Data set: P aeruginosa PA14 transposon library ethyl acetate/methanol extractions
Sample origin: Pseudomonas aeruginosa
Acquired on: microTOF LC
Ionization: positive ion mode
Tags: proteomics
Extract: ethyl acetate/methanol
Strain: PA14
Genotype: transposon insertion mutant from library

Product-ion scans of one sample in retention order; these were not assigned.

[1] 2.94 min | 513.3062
No.	MZ	relative abundance
1	70.067	8
2	72.083	5
3	84.043	9
4	101.072	5
5	120.085	19
6	126.058	5
7	167.118	10
8	171.151	21
9	181.096	6
10	195.117	16
11	199.144	10
12	214.145	6
13	217.134	36
14	218.146	5
15	227.104	5
16	233.170	6
17	245.117	100
18	246.119	10
19	247.135	5
20	261.167	6
21	306.143	5
22	314.184	5
23	315.199	4
24	341.199	5
25	342.187	25
26	343.187	8
27	355.165	6
28	358.213	18
29	375.226	5
30	427.277	16
31	428.276	6
32	455.264	30
33	456.274	6
34	472.286	11
35	473.297	6
36	486.279	11

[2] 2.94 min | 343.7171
No.	MZ	relative abundance
1	70.065	75
2	112.091	29
3	116.072	12
4	127.097	12
5	128.090	12
6	132.092	17
7	139.094	12
8	140.086	20
9	141.116	17
10	142.098	14
11	145.050	11
12	155.084	18
13	157.110	19
14	161.951	11
15	166.065	12
16	169.106	52
17	170.106	13
18	174.112	12
19	186.135	24
20	197.107	28
21	200.104	12
22	214.132	100
23	215.127	21
24	217.133	31
25	223.160	18
26	229.156	29
27	233.147	18
28	234.122	13
29	252.144	14
30	261.126	12
31	294.152	37
32	295.174	12
33	311.180	12
34	312.196	16
35	323.148	15
36	333.193	13

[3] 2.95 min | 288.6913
No.	MZ	relative abundance
1	70.067	12
2	81.044	5
3	83.060	9
4	86.095	12
5	107.059	5
6	110.073	100
7	111.073	5
8	116.073	18
9	124.054	6
10	130.045	4
11	138.066	4
12	150.075	6
13	151.107	3
14	156.084	5
15	159.068	4
16	166.098	4
17	177.110	4
18	178.133	70
19	179.132	5
20	181.107	6
21	193.151	5
22	202.111	5
23	207.146	4
24	220.139	5
25	223.157	65
26	224.154	11
27	225.180	3
28	233.130	5
29	234.130	4
30	245.156	5
31	251.154	24
32	252.155	6
33	268.156	5
34	270.182	6
35	271.166	5
36	275.205	6

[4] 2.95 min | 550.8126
No.	MZ	relative abundance
1	70.069	8
2	86.101	5
3	101.072	5
4	123.090	5
5	133.062	5
6	136.076	20
7	155.085	32
8	183.153	15
9	195.113	7
10	211.145	10
11	213.087	12
12	217.133	18
13	224.139	7
14	229.153	6
15	230.114	100
16	231.113	7
17	235.148	16
18	237.147	8
19	240.173	8
20	245.131	16
21	247.155	5
22	252.134	7
23	254.148	6
24	263.136	7
25	302.165	6
26	303.204	5
27	337.221	39
28	360.185	6
29	365.213	16
30	391.155	5
31	399.196	5
32	400.207	5
33	439.183	7
34	480.254	5
35	513.291	6
36	536.432	7

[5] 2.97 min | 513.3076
No.	MZ	relative abundance
1	70.066	14
2	84.047	6
3	98.060	4
4	120.083	26
5	126.055	6
6	148.064	4
7	167.119	15
8	171.152	23
9	172.153	8
10	180.116	5
11	181.097	8
12	195.115	31
13	199.142	9
14	209.092	9
15	214.141	6
16	217.137	43
17	218.138	7
18	227.106	8
19	233.163	14
20	245.120	100
21	246.121	15
22	261.161	6
23	314.188	5
24	342.183	42
25	343.192	7
26	355.163	8
27	358.216	10
28	375.248	5
29	427.271	18
30	428.272	6
31	455.267	27
32	456.268	12
33	458.267	5
34	472.290	21
35	473.290	5
36	486.266	7

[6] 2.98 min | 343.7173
No.	MZ	relative abundance
1	70.067	38
2	84.066	10
3	98.064	8
4	112.087	10
5	113.084	8
6	114.110	9
7	116.072	8
8	120.082	10
9	140.081	19
10	142.102	8
11	155.085	12
12	157.107	17
13	166.077	10
14	169.110	36
15	172.107	9
16	176.111	8
17	179.092	8
18	183.143	11
19	185.061	9
20	186.138	23
21	187.087	9
22	197.098	14
23	199.105	8
24	214.130	100
25	215.135	18
26	217.134	15
27	223.157	10
28	229.157	32
29	233.131	9
30	234.117	16
31	251.157	10
32	268.146	9
33	271.171	8
34	277.165	8
35	294.156	10
36	311.191	25

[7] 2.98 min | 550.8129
No.	MZ	relative abundance
1	70.068	6
2	119.058	5
3	136.078	14
4	138.134	5
5	141.109	4
6	148.060	5
7	155.086	31
8	183.151	27
9	212.109	9
10	213.092	14
11	216.110	5
12	217.133	33
13	224.144	5
14	229.155	7
15	230.112	100
16	231.120	25
17	235.145	18
18	240.174	13
19	245.127	38
20	246.128	8
21	252.137	14
22	253.139	5
23	263.137	21
24	268.166	9
25	284.130	6
26	314.187	7
27	337.223	56
28	338.234	12
29	358.156	4
30	365.218	44
31	366.227	5
32	368.217	5
33	373.133	4
34	399.199	11
35	479.941	6
36	515.760	6

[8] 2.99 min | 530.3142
No.	MZ	relative abundance
1	72.080	10
2	116.072	9
3	127.089	10
4	144.077	14
5	155.080	56
6	169.102	9
7	173.129	11
8	186.125	16
9	189.089	13
10	197.122	11
11	211.151	11
12	214.166	14
13	219.138	17
14	229.157	100
15	230.151	13
16	245.115	10
17	274.160	12
18	279.148	10
19	284.130	14
20	314.191	15
21	318.126	10
22	322.667	9
23	323.205	10
24	341.194	9
25	342.189	11
26	345.665	11
27	369.221	10
28	371.147	11
29	371.232	13
30	390.198	11
31	410.203	10
32	419.720	20
33	458.172	10
34	466.229	10
35	487.736	12
36	523.257	11

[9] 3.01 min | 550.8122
No.	MZ	relative abundance
1	70.067	6
2	127.090	3
3	133.063	6
4	136.078	13
5	155.083	19
6	168.117	4
7	169.135	4
8	183.150	29
9	184.162	4
10	197.131	7
11	211.152	10
12	213.089	14
13	217.137	18
14	218.132	7
15	224.139	9
16	226.147	3
17	230.115	100
18	231.114	8
19	235.137	5
20	240.168	6
21	245.127	29
22	246.127	7
23	252.133	14
24	263.145	4
25	337.224	28
26	338.232	7
27	339.233	5
28	365.222	21
29	366.212	6
30	399.209	6
31	408.694	4
32	425.210	6
33	441.142	4
34	461.740	4
35	467.276	3
36	512.307	3

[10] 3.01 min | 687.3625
No.	MZ	relative abundance
1	70.070	6
2	112.086	6
3	120.084	6
4	167.083	15
5	169.116	7
6	171.080	7
7	183.149	7
8	197.107	7
9	198.135	6
10	211.145	9
11	212.105	10
12	214.127	8
13	217.082	25
14	218.087	7
15	229.156	100
16	230.160	10
17	239.133	5
18	245.124	8
19	252.131	5
20	256.139	5
21	267.134	9
22	269.096	6
23	288.117	11
24	309.144	6
25	312.129	5
26	314.149	5
27	331.163	9
28	353.662	5
29	380.169	6
30	385.163	6
31	419.205	5
32	428.202	11
33	498.209	5
34	520.767	5
35	534.224	9
36	535.208	7

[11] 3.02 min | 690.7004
No.	MZ	relative abundance
1	86.097	13
2	167.082	15
3	183.150	13
4	189.086	11
5	199.099	15
6	212.096	21
7	213.117	11
8	215.146	11
9	216.101	22
10	217.081	50
11	229.156	100
12	230.161	21
13	264.132	13
14	269.105	18
15	278.150	17
16	288.112	24
17	298.174	11
18	309.148	19
19	331.164	20
20	341.179	17
21	360.194	11
22	373.188	10
23	380.165	18
24	381.167	11
25	397.167	23
26	401.179	11
27	417.217	11
28	428.210	34
29	428.692	12
30	441.259	14
31	502.815	11
32	512.768	12
33	534.218	20
34	535.233	11
35	686.399	14
36	687.390	19

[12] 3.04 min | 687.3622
No.	MZ	relative abundance
1	138.070	13
2	157.097	20
3	169.110	9
4	184.111	12
5	199.104	19
6	211.144	9
7	212.106	9
8	217.090	29
9	223.109	8
10	229.159	100
11	230.159	29
12	231.144	9
13	237.128	12
14	252.165	11
15	266.124	8
16	278.154	12
17	293.191	10
18	302.153	13
19	309.149	10
20	312.117	14
21	331.163	20
22	333.187	14
23	343.203	10
24	367.239	11
25	380.167	11
26	386.203	9
27	393.983	9
28	397.160	9
29	428.215	16
30	430.247	9
31	436.175	9
32	439.202	15
33	453.191	9
34	490.512	11
35	573.315	12
36	685.355	11

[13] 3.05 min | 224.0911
No.	MZ	relative abundance
1	125.043	7
2	129.051	4
3	149.015	7
4	152.049	13
5	153.051	14
6	154.052	5
7	171.055	6
8	179.061	100
9	180.070	5
10	196.970	4
11	197.071	18
12	207.056	32

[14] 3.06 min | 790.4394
No.	MZ	relative abundance
1	97.088	11
2	147.076	11
3	155.079	13
4	169.110	11
5	173.137	11
6	188.974	13
7	217.142	11
8	225.132	10
9	229.150	57
10	231.100	9
11	233.125	34
12	245.120	20
13	261.125	33
14	269.148	9
15	270.137	10
16	275.175	10
17	282.185	10
18	286.175	36
19	297.166	10
20	298.123	12
21	300.162	9
22	313.154	12
23	330.175	10
24	331.218	9
25	342.189	16
26	348.181	12
27	381.171	9
28	383.231	100
29	384.227	22
30	408.197	11
31	428.211	16
32	468.226	10
33	500.216	10
34	505.246	12
35	579.315	11
36	672.359	10

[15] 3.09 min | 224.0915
No.	MZ	relative abundance
1	73.062	3
2	102.041	2
3	129.051	2
4	145.050	3
5	147.060	2
6	152.048	15
7	153.044	11
8	154.064	4
9	156.060	2
10	168.084	2
11	169.068	3
12	170.056	2
13	171.053	7
14	179.062	100
15	180.063	15
16	181.076	11
17	196.085	2
18	197.074	5
19	198.071	4
20	207.056	64
21	208.064	5

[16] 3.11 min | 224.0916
No.	MZ	relative abundance
1	128.054	2
2	142.056	2
3	152.050	11
4	153.049	4
5	169.093	2
6	170.063	3
7	179.061	100
8	180.064	15
9	181.075	14
10	182.081	2
11	196.089	6
12	197.068	8
13	206.190	2
14	206.967	1
15	207.060	35
16	208.060	5
17	212.043	2
18	213.056	2
19	222.186	3

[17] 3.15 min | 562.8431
No.	MZ	relative abundance
1	70.067	18
2	98.063	19
3	120.083	56
4	167.120	39
5	171.150	62
6	181.099	11
7	183.112	12
8	195.115	34
9	199.112	69
10	209.093	19
11	214.141	17
12	217.135	74
13	227.104	100
14	228.108	16
15	229.121	40
16	233.170	13
17	245.128	76
18	247.131	14
19	278.169	17
20	292.166	21
21	326.174	28
22	327.172	15
23	341.200	14
24	342.182	68
25	343.183	15
26	344.186	52
27	345.192	12
28	358.215	32
29	359.206	14
30	427.268	49
31	455.269	65
32	456.262	12
33	472.290	34
34	486.276	10
35	540.310	11
36	555.330	20

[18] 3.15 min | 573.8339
No.	MZ	relative abundance
1	118.086	13
2	120.082	33
3	167.119	34
4	170.034	12
5	171.149	100
6	172.151	16
7	197.095	18
8	199.139	19
9	214.137	14
10	217.133	31
11	227.103	14
12	245.129	35
13	326.178	24
14	328.185	14
15	342.177	35
16	344.184	41
17	367.687	16
18	423.200	12
19	425.215	25
20	425.710	17
21	426.217	98
22	426.719	19
23	427.723	21
24	429.226	14
25	433.238	12
26	449.248	20
27	455.252	33
28	474.744	74
29	475.244	60
30	475.746	17
31	476.260	22
32	480.262	49
33	486.291	12
34	494.234	14
35	508.238	12
36	521.464	14

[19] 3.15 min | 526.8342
No.	MZ	relative abundance
1	71.072	9
2	144.123	9
3	155.085	22
4	169.110	8
5	171.114	8
6	171.848	8
7	172.107	8
8	203.763	11
9	229.157	100
10	230.156	22
11	244.128	9
12	245.133	9
13	262.167	8
14	268.145	10
15	283.193	11
16	290.132	8
17	296.705	11
18	311.172	8
19	313.690	10
20	314.204	10
21	315.143	10
22	317.183	9
23	328.186	11
24	336.210	8
25	342.189	10
26	342.708	11
27	351.173	10
28	356.207	10
29	362.224	18
30	376.210	8
31	390.726	9
32	428.198	8
33	482.288	9
34	506.307	11
35	509.266	10
36	525.285	9

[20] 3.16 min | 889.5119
No.	MZ	relative abundance
1	155.079	4
2	217.136	11
3	229.156	31
4	230.159	15
5	233.135	2
6	235.144	4
7	236.130	3
8	245.126	12
9	252.124	4
10	263.140	7
11	266.114	3
12	268.166	3
13	278.131	3
14	286.178	19
15	287.189	3
16	288.170	3
17	289.177	3
18	314.182	3
19	337.223	4
20	360.189	10
21	361.215	3
22	365.215	4
23	382.716	3
24	383.229	100
25	384.229	25
26	385.223	5
27	399.201	6
28	408.196	3
29	417.218	4
30	479.264	3
31	507.271	4
32	530.299	5
33	605.298	4
34	627.350	23
35	628.353	12
36	661.324	3

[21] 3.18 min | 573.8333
No.	MZ	relative abundance
1	70.065	60
2	72.080	21
3	120.081	18
4	143.160	28
5	171.151	73
6	172.154	15
7	197.131	28
8	199.145	28
9	200.107	21
10	217.137	43
11	218.129	14
12	223.147	15
13	227.101	23
14	245.131	38
15	247.130	14
16	292.165	24
17	296.209	16
18	342.183	20
19	344.178	18
20	376.680	22
21	395.153	16
22	425.209	67
23	425.709	20
24	426.217	73
25	426.721	78
26	427.261	21
27	454.237	17
28	455.259	47
29	464.730	18
30	472.300	20
31	474.748	100
32	475.246	23
33	480.268	41
34	481.261	26
35	508.245	31
36	526.270	16

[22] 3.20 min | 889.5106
No.	MZ	relative abundance
1	136.074	4
2	155.085	5
3	214.156	2
4	217.135	12
5	218.141	4
6	229.156	25
7	233.130	3
8	235.145	5
9	245.128	8
10	246.129	5
11	252.138	3
12	261.123	2
13	263.140	12
14	264.142	4
15	286.178	14
16	313.143	2
17	337.230	3
18	339.189	3
19	340.976	2
20	342.182	2
21	355.438	2
22	360.191	6
23	365.227	2
24	383.230	100
25	384.231	22
26	399.208	6
27	408.191	3
28	408.990	2
29	417.855	2
30	479.270	2
31	507.257	5
32	530.303	3
33	627.347	19
34	628.359	4
35	629.354	5
36	630.378	2

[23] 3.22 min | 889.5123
No.	MZ	relative abundance
1	82.062	3
2	136.079	3
3	155.084	4
4	217.131	17
5	218.134	3
6	229.155	30
7	230.156	2
8	233.130	3
9	235.144	4
10	236.147	5
11	245.128	10
12	246.134	3
13	252.138	6
14	261.123	5
15	263.138	7
16	264.142	4
17	270.134	2
18	286.179	14
19	287.183	3
20	302.142	3
21	320.073	2
22	337.214	4
23	360.190	7
24	365.215	3
25	383.228	100
26	384.233	17
27	385.236	3
28	399.200	11
29	400.207	3
30	507.260	5
31	530.286	3
32	605.302	4
33	627.348	24
34	628.355	8
35	630.329	2
36	675.171	3

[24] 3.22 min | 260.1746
No.	MZ	relative abundance
1	146.061	18
2	147.068	44
3	154.987	11
4	159.076	12
5	161.805	22
6	162.057	10
7	172.078	16
8	174.053	12
9	175.063	100
10	176.066	28
11	186.079	25
12	188.072	21
13	189.102	11
14	214.126	12
15	242.140	10
16	258.188	11

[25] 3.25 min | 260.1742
No.	MZ	relative abundance
1	85.864	17
2	92.061	19
3	129.059	16
4	130.067	12
5	132.044	10
6	146.063	11
7	147.070	34
8	148.075	13
9	156.084	14
10	159.071	56
11	160.075	25
12	163.064	10
13	172.082	15
14	175.065	100
15	176.060	18
16	186.111	10
17	188.074	32
18	190.080	11
19	200.108	14
20	212.109	10
21	214.112	14
22	216.157	10
23	242.148	12

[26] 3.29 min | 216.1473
No.	MZ	relative abundance
1	120.047	16
2	130.060	12
3	159.068	100
4	160.070	19
5	172.075	46
6	173.087	25
7	187.122	21
8	198.009	14

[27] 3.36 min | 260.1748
No.	MZ	relative abundance
1	134.997	8
2	144.965	11
3	146.058	23
4	147.070	37
5	158.065	15
6	159.068	38
7	160.074	26
8	162.053	21
9	167.044	18
10	172.098	12
11	174.060	12
12	175.063	100
13	176.070	26
14	184.078	16
15	186.088	24
16	188.064	14
17	191.003	11
18	198.107	13
19	202.083	13
20	242.159	12
21	255.144	8
22	258.146	25

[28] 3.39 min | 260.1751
No.	MZ	relative abundance
1	129.058	7
2	130.067	10
3	133.057	7
4	134.058	8
5	146.061	30
6	147.068	71
7	158.069	10
8	159.068	56
9	162.059	17
10	172.074	11
11	173.086	6
12	174.060	9
13	175.063	100
14	175.797	7
15	176.069	20
16	186.062	20
17	188.070	34
18	189.081	10
19	202.092	8
20	214.118	9
21	258.193	8

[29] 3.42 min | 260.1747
No.	MZ	relative abundance
1	99.038	8
2	106.072	5
3	119.078	5
4	130.059	6
5	133.064	5
6	144.053	5
7	146.061	30
8	147.070	28
9	158.060	9
10	159.069	54
11	160.064	8
12	161.043	9
13	162.054	8
14	172.065	15
15	175.063	100
16	176.071	26
17	176.982	6
18	185.086	6
19	186.090	23
20	187.060	7
21	188.075	6
22	189.083	6
23	198.089	9
24	212.099	10
25	220.110	7
26	227.038	7
27	242.834	8

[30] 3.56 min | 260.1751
No.	MZ	relative abundance
1	104.054	3
2	120.040	3
3	130.074	4
4	134.066	3
5	146.059	9
6	147.070	25
7	148.067	11
8	152.804	3
9	157.113	4
10	158.059	7
11	159.071	36
12	160.075	4
13	162.056	3
14	163.064	4
15	172.075	16
16	174.052	7
17	175.064	100
18	176.067	10
19	177.068	5
20	186.089	10
21	187.086	4
22	188.071	20
23	189.080	3
24	198.080	3
25	198.942	4
26	203.045	4
27	213.112	4
28	242.160	3
29	258.168	5
